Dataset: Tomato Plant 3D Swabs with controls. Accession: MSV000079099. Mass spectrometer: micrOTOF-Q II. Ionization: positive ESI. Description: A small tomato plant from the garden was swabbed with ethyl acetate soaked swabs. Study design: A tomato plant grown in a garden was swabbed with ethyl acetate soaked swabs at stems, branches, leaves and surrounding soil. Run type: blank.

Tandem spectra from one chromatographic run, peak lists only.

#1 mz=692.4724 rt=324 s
150.1277, Intensität 4 | 251.0917, Intensität 4 | 368.2064, Intensität 4 | 486.3535, Intensität 4 | 498.3432, Intensität 5 | 520.3291, Intensität 3 | 610.4620, Intensität 11 | 611.4774, Intensität 3 | 632.4456, Intensität 18 | 633.4475, Intensität 7 | 689.5153, Intensität 100 | 690.5179, Intensität 53 | 690.9670, Intensität 4 | 692.4707, Intensität 14

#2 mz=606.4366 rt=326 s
189.1286, Intensität 4 | 192.0743, Intensität 3 | 217.1256, Intensität 8 | 235.1373, Intensität 5 | 258.1510, Intensität 6 | 262.1476, Intensität 7 | 263.1369, Intensität 3 | 276.1605, Intensität 47 | 277.1619, Intensität 8 | 304.1550, Intensität 26 | 305.1577, Intensität 5 | 322.1675, Intensität 100 | 323.1700, Intensität 18 | 388.2866, Intensität 13 | 416.2750, Intensität 3 | 434.2904, Intensität 27 | 435.2957, Intensität 10 | 546.4166, Intensität 11 | 547.4169, Intensität 6 | 602.4757, Intensität 6 | 603.4694, Intensität 12 | 606.4364, Intensität 19

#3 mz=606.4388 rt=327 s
258.2053, Intensität 6 | 262.2007, Intensität 3 | 276.2193, Intensität 32 | 277.2239, Intensität 6 | 280.2182, Intensität 5 | 304.2208, Intensität 22 | 305.2231, Intensität 4 | 322.2349, Intensität 100 | 323.2384, Intensität 21 | 388.3675, Intensität 6 | 416.3690, Intensität 4 | 434.3850, Intensität 23 | 435.3854, Intensität 9 | 546.5327, Intensität 10 | 547.5375, Intensität 4

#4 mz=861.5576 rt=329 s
268.2321, Intensität 22 | 286.2419, Intensität 19 | 296.2337, Intensität 30 | 303.1903, Intensität 23 | 314.2456, Intensität 42 | 315.2438, Intensität 27 | 321.2083, Intensität 19 | 332.2616, Intensität 29 | 342.2461, Intensität 30 | 360.2591, Intensität 41 | 378.2723, Intensität 29 | 425.4501, Intensität 24 | 568.4838, Intensität 31 | 628.5222, Intensität 21 | 680.6306, Intensität 17 | 740.6664, Intensität 45 | 741.6696, Intensität 17 | 798.6868, Intensität 22 | 800.6998, Intensität 100 | 801.7114, Intensität 32 | 858.7332, Intensität 19 | 859.7423, Intensität 40

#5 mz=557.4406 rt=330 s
190.1642, Intensität 63 | 311.3553, Intensität 50 | 312.3536, Intensität 40 | 362.3248, Intensität 42 | 401.3034, Intensität 40 | 448.3527, Intensität 100 | 498.4544, Intensität 50 | 553.5782, Intensität 54 | 554.4833, Intensität 94 | 554.6617, Intensität 99 | 555.5203, Intensität 81

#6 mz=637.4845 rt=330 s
150.1596, Intensität 15 | 211.1363, Intensität 5 | 263.2529, Intensität 5 | 297.2524, Intensität 6 | 313.2511, Intensität 100 | 314.2596, Intensität 18 | 315.2469, Intensität 3 | 347.3665, Intensität 9 | 397.3600, Intensität 83 | 398.2251, Intensität 3 | 398.3694, Intensität 21 | 399.3742, Intensität 5 | 423.3424, Intensität 3 | 466.4279, Intensität 3 | 567.4926, Intensität 7 | 572.4954, Intensität 4 | 577.5555, Intensität 5 | 588.6259, Intensität 4 | 633.5573, Intensität 3 | 634.5773, Intensität 10 | 635.5895, Intensität 19

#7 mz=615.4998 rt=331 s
150.1647, Intensität 24 | 172.1588, Intensität 22 | 177.1237, Intensität 30 | 193.1561, Intensität 30 | 226.2739, Intensität 26 | 259.2350, Intensität 22 | 286.2563, Intensität 21 | 294.2328, Intensität 21 | 304.2571, Intensität 23 | 309.2683, Intensität 28 | 317.2412, Intensität 21 | 333.2462, Intensität 35 | 345.2860, Intensität 100 | 346.3020, Intensität 56 | 373.2975, Intensität 44 | 391.3070, Intensität 60 | 411.4428, Intensität 24 | 415.7082, Intensität 21 | 457.4364, Intensität 23 | 503.4482, Intensität 44 | 612.5587, Intensität 55 | 613.5914, Intensität 29

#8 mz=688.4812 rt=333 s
205.1738, Intensität 25 | 233.1815, Intensität 20 | 251.2023, Intensität 100 | 262.2589, Intensität 11 | 269.2182, Intensität 20 | 290.2658, Intensität 10 | 308.2851, Intensität 26 | 325.3018, Intensität 13 | 404.3792, Intensität 18 | 514.5365, Intensität 14 | 516.5536, Intensität 50 | 517.5590, Intensität 19 | 519.5199, Intensität 19 | 572.6351, Intensität 14 | 576.5978, Intensität 30 | 579.5660, Intensität 10 | 626.7053, Intensität 16 | 628.7224, Intensität 74 | 629.7296, Intensität 22 | 631.6862, Intensität 50 | 632.7053, Intensität 14 | 686.7554, Intensität 40

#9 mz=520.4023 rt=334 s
149.1604, Intensität 8 | 163.1832, Intensität 4 | 181.2018, Intensität 3 | 190.2033, Intensität 6 | 191.1913, Intensität 16 | 208.2195, Intensität 3 | 209.2075, Intensität 7 | 232.2333, Intensität 11 | 250.2531, Intensität 100 | 251.2578, Intensität 15 | 278.2601, Intensität 28 | 279.2634, Intensität 8 | 296.2762, Intensität 27 | 297.2814, Intensität 3 | 408.4477, Intensität 21 | 409.4521, Intensität 6 | 517.5905, Intensität 3

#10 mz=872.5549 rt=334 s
280.2878, Intensität 26 | 298.3120, Intensität 30 | 308.2971, Intensität 35 | 326.3135, Intensität 71 | 327.3178, Intensität 18 | 344.3354, Intensität 49 | 354.3199, Intensität 37 | 372.3418, Intensität 55 | 373.3393, Intensität 15 | 390.3525, Intensität 46 | 580.6041, Intensität 24 | 581.5995, Intensität 15 | 619.6884, Intensität 14 | 640.6505, Intensität 31 | 641.6702, Intensität 17 | 692.7734, Intensität 17 | 700.6972, Intensität 23 | 752.8226, Intensität 45 | 753.8414, Intensität 21 | 812.8707, Intensität 95 | 813.8947, Intensität 100 | 814.9030, Intensität 20

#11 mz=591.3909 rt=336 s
150.1969, Intensität 10 | 248.1614, Intensität 15 | 288.2562, Intensität 13 | 294.1881, Intensität 21 | 304.2517, Intensität 41 | 322.2722, Intensität 12 | 331.3231, Intensität 10 | 350.2836, Intensität 16 | 360.3326, Intensität 77 | 361.3391, Intensität 13 | 406.3601, Intensität 93 | 407.3622, Intensität 29 | 462.4462, Intensität 100 | 463.4506, Intensität 21 | 479.4979, Intensität 11 | 480.4593, Intensität 27 | 518.5394, Intensität 26 | 519.5361, Intensität 23 | 551.4521, Intensität 20 | 553.4534, Intensität 12 | 588.6913, Intensität 13 | 589.6719, Intensität 46

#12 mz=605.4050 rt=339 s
150.1943, Intensität 49 | 179.1533, Intensität 16 | 207.1546, Intensität 26 | 225.1775, Intensität 53 | 226.1787, Intensität 15 | 243.1957, Intensität 9 | 281.2578, Intensität 11 | 320.3263, Intensität 19 | 321.2817, Intensität 15 | 347.3694, Intensität 14 | 360.3339, Intensität 9 | 381.3127, Intensität 19 | 433.4407, Intensität 54 | 434.4534, Intensität 15 | 490.5277, Intensität 34 | 491.5329, Intensität 26 | 493.4961, Intensität 74 | 494.4903, Intensität 20 | 545.6179, Intensität 99 | 546.6212, Intensität 46 | 602.7002, Intensität 100 | 603.6990, Intensität 79

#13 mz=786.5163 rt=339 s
272.2849, Intensität 17 | 282.2671, Intensität 16 | 283.2813, Intensität 14 | 300.2921, Intensität 58 | 301.2885, Intensität 22 | 305.2794, Intensität 16 | 318.3072, Intensität 18 | 328.2955, Intensität 27 | 346.3148, Intensität 100 | 347.3188, Intensität 22 | 364.3311, Intensität 22 | 442.4152, Intensität 21 | 554.5919, Intensität 25 | 614.6243, Intensität 36 | 615.6525, Intensität 21 | 666.7599, Intensität 18 | 675.7073, Intensität 17 | 676.7167, Intensität 15 | 705.8411, Intensität 28 | 726.8024, Intensität 48 | 727.8306, Intensität 64 | 728.8269, Intensität 33

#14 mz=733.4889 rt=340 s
150.1943, Intensität 10 | 279.2108, Intensität 11 | 297.2262, Intensität 8 | 305.3096, Intensität 6 | 319.2281, Intensität 6 | 337.2361, Intensität 13 | 417.4822, Intensität 7 | 449.4073, Intensität 31 | 450.4138, Intensität 11 | 491.4352, Intensität 6 | 492.4348, Intensität 7 | 509.4657, Intensität 10 | 561.5834, Intensität 100 | 562.5809, Intensität 35 | 563.5995, Intensität 7 | 621.6340, Intensität 40 | 622.6385, Intensität 20 | 673.7537, Intensität 80 | 674.7606, Intensität 41 | 675.7634, Intensität 14 | 730.8447, Intensität 10 | 731.8499, Intensität 7

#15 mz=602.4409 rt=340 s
150.1933, Intensität 32 | 177.1621, Intensität 24 | 207.1596, Intensität 25 | 225.1751, Intensität 49 | 317.3131, Intensität 29 | 319.3252, Intensität 42 | 320.3330, Intensität 38 | 321.3160, Intensität 28 | 376.4058, Intensität 40 | 381.3112, Intensität 27 | 432.4963, Intensität 30 | 433.4456, Intensität 40 | 455.5286, Intensität 33 | 488.5056, Intensität 64 | 489.5201, Intensität 29 | 490.5252, Intensität 62 | 493.4921, Intensität 61 | 545.6171, Intensität 100 | 546.6150, Intensität 24 | 563.6029, Intensität 100 | 599.6976, Intensität 24 | 600.6884, Intensität 45

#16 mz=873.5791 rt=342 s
303.3011, Intensität 18 | 321.3219, Intensität 19 | 322.3159, Intensität 12 | 326.3155, Intensität 16 | 349.3286, Intensität 17 | 350.3175, Intensität 12 | 372.3438, Intensität 12 | 377.4104, Intensität 15 | 423.4369, Intensität 11 | 507.5252, Intensität 16 | 619.6968, Intensität 17 | 641.6782, Intensität 11 | 669.7147, Intensität 14 | 679.7431, Intensität 13 | 701.7277, Intensität 13 | 753.8586, Intensität 16 | 754.8655, Intensität 15 | 791.9188, Intensität 22 | 813.9117, Intensität 100 | 814.9181, Intensität 54 | 815.9277, Intensität 13 | 844.9502, Intensität 12

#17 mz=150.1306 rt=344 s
134.1540, Intensität 15 | 135.1640, Intensität 100 | 136.1670, Intensität 13

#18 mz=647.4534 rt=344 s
212.2121, Intensität 6 | 311.2088, Intensität 4 | 346.4284, Intensität 4 | 347.4144, Intensität 6 | 391.4149, Intensität 4 | 405.3662, Intensität 13 | 406.3675, Intensität 4 | 423.3820, Intensität 20 | 424.3816, Intensität 6 | 517.5366, Intensität 23 | 518.5431, Intensität 11 | 535.5557, Intensität 100 | 536.5587, Intensität 28 | 537.5623, Intensität 4 | 548.6301, Intensität 4 | 586.6776, Intensität 3 | 607.6513, Intensität 7 | 644.7677, Intensität 4 | 645.7421, Intensität 13

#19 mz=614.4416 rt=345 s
150.1945, Intensität 14 | 233.2332, Intensität 6 | 301.1948, Intensität 6 | 304.2899, Intensität 6 | 317.3054, Intensität 6 | 333.3135, Intensität 12 | 359.3631, Intensität 4 | 372.3265, Intensität 11 | 390.3607, Intensität 53 | 391.3777, Intensität 4 | 392.3512, Intensität 4 | 404.4748, Intensität 7 | 428.4317, Intensität 4 | 459.5427, Intensität 12 | 460.5375, Intensität 8 | 502.5259, Intensität 100 | 503.5386, Intensität 41 | 504.5349, Intensität 9 | 558.6200, Intensität 6 | 599.6957, Intensität 6 | 611.7172, Intensität 5

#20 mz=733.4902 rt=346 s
136.1650, Intensität 7 | 150.1930, Intensität 16 | 279.2106, Intensität 17 | 288.2775, Intensität 10 | 297.2218, Intensität 15 | 305.2954, Intensität 10 | 345.3525, Intensität 7 | 348.3366, Intensität 8 | 404.4189, Intensität 7 | 449.4080, Intensität 32 | 509.4519, Intensität 10 | 561.5845, Intensität 60 | 562.5800, Intensität 26 | 578.6439, Intensität 7 | 621.6323, Intensität 33 | 622.6325, Intensität 15 | 672.7693, Intensität 11 | 673.7528, Intensität 100 | 674.7623, Intensität 42 | 675.7686, Intensität 10 | 730.8392, Intensität 22 | 731.8634, Intensität 41

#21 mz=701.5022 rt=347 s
263.2146, Intensität 26 | 292.2794, Intensität 28 | 320.2919, Intensität 45 | 347.3432, Intensität 33 | 361.3917, Intensität 36 | 416.3759, Intensität 25 | 417.4076, Intensität 44 | 419.4221, Intensität 36 | 432.4224, Intensität 28 | 445.4578, Intensität 41 | 459.5141, Intensität 60 | 476.4204, Intensität 28 | 477.4747, Intensität 25 | 528.5588, Intensität 80 | 529.5619, Intensität 38 | 543.6419, Intensität 26 | 588.6041, Intensität 45 | 589.6313, Intensität 100 | 590.6465, Intensität 62 | 640.7261, Intensität 53 | 641.7292, Intensität 47 | 699.7800, Intensität 51

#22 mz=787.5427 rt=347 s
150.1929, Intensität 9 | 259.2574, Intensität 10 | 277.2764, Intensität 15 | 282.2693, Intensität 7 | 295.2965, Intensität 10 | 305.2807, Intensität 22 | 323.2997, Intensität 20 | 351.3811, Intensität 10 | 361.3697, Intensität 7 | 407.4668, Intensität 8 | 571.6492, Intensität 8 | 593.6710, Intensität 17 | 615.6632, Intensität 37 | 616.6744, Intensität 15 | 675.7142, Intensität 8 | 676.7063, Intensität 8 | 705.8461, Intensität 39 | 706.8474, Intensität 12 | 726.8180, Intensität 7 | 727.8384, Intensität 100 | 728.8458, Intensität 40 | 729.8493, Intensität 10

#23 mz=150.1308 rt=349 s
134.1560, Intensität 14 | 135.1645, Intensität 100 | 136.1680, Intensität 10

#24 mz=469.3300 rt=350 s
171.0796, Intensität 15 | 329.3129, Intensität 100 | 330.3216, Intensität 24 | 382.4296, Intensität 9 | 465.5620, Intensität 17

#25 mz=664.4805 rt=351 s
150.1952, Intensität 10 | 278.2605, Intensität 20 | 324.2906, Intensität 21 | 334.3492, Intensität 20 | 335.3465, Intensität 9 | 372.4127, Intensität 10 | 380.3755, Intensität 17 | 390.4345, Intensität 17 | 394.3942, Intensität 11 | 436.4620, Intensität 10 | 438.4389, Intensität 14 | 440.4231, Intensität 14 | 446.5324, Intensität 12 | 492.5417, Intensität 18 | 508.5806, Intensität 11 | 548.6275, Intensität 10 | 550.6155, Intensität 26 | 551.6017, Intensität 13 | 552.5938, Intensität 65 | 553.6012, Intensität 29 | 661.7592, Intensität 30 | 662.7838, Intensität 100

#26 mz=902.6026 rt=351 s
285.2396, Intensität 28 | 296.2975, Intensität 28 | 303.2610, Intensität 37 | 314.3142, Intensität 35 | 331.2587, Intensität 55 | 342.3213, Intensität 33 | 349.2840, Intensität 46 | 360.3396, Intensität 28 | 364.3318, Intensität 29 | 386.3270, Intensität 25 | 388.3427, Intensität 49 | 406.3643, Intensität 53 | 558.5406, Intensität 24 | 670.7188, Intensität 40 | 782.8942, Intensität 38 | 840.9386, Intensität 39 | 842.9402, Intensität 100 | 843.9473, Intensität 40 | 844.9409, Intensität 26 | 845.9056, Intensität 38 | 899.9956, Intensität 27 | 900.9805, Intensität 60

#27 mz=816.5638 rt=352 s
259.2113, Intensität 40 | 277.2323, Intensität 30 | 287.2185, Intensität 32 | 293.2998, Intensität 26 | 305.2392, Intensität 52 | 323.2548, Intensität 77 | 362.3202, Intensität 24 | 532.5176, Intensität 33 | 587.6119, Intensität 30 | 588.6135, Intensität 20 | 643.6951, Intensität 21 | 644.6923, Intensität 68 | 645.7007, Intensität 27 | 647.6571, Intensität 24 | 699.7839, Intensität 21 | 704.7469, Intensität 23 | 756.8669, Intensität 71 | 757.8715, Intensität 44 | 759.8331, Intensität 100 | 760.8393, Intensität 23 | 813.9222, Intensität 25 | 814.9069, Intensität 44

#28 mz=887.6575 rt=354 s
151.1998, Intensität 9 | 212.2157, Intensität 13 | 376.3376, Intensität 9 | 421.3303, Intensität 10 | 439.3589, Intensität 10 | 533.5006, Intensität 29 | 534.5096, Intensität 11 | 551.5236, Intensität 46 | 561.5854, Intensität 13 | 631.6772, Intensität 10 | 645.6760, Intensität 15 | 663.6956, Intensität 64 | 664.7018, Intensität 30 | 775.8695, Intensität 100 | 776.8737, Intensität 37 | 777.8672, Intensität 15 | 778.8747, Intensität 11 | 819.8854, Intensität 11 | 825.9177, Intensität 11 | 828.9369, Intensität 12 | 884.9760, Intensität 9 | 885.9740, Intensität 9

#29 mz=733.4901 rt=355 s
207.1960, Intensität 14 | 235.2016, Intensität 11 | 261.1959, Intensität 17 | 279.2115, Intensität 69 | 280.2160, Intensität 11 | 297.2320, Intensität 29 | 449.4123, Intensität 26 | 450.4179, Intensität 9 | 505.5035, Intensität 12 | 506.4998, Intensität 10 | 509.4609, Intensität 10 | 561.5864, Intensität 82 | 562.5903, Intensität 25 | 617.6760, Intensität 16 | 618.6740, Intensität 20 | 621.6353, Intensität 48 | 622.6420, Intensität 23 | 673.7634, Intensität 100 | 674.7675, Intensität 52 | 675.7712, Intensität 14 | 730.8453, Intensität 35 | 731.8487, Intensität 26

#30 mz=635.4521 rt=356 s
353.3828, Intensität 5 | 403.4214, Intensität 4 | 409.3610, Intensität 12 | 410.3677, Intensität 6 | 411.3752, Intensität 5 | 447.4343, Intensität 3 | 465.4480, Intensität 3 | 467.4677, Intensität 4 | 521.5397, Intensität 51 | 522.5396, Intensität 16 | 523.5554, Intensität 51 | 524.5562, Intensität 12 | 579.6377, Intensität 7 | 633.7198, Intensität 100
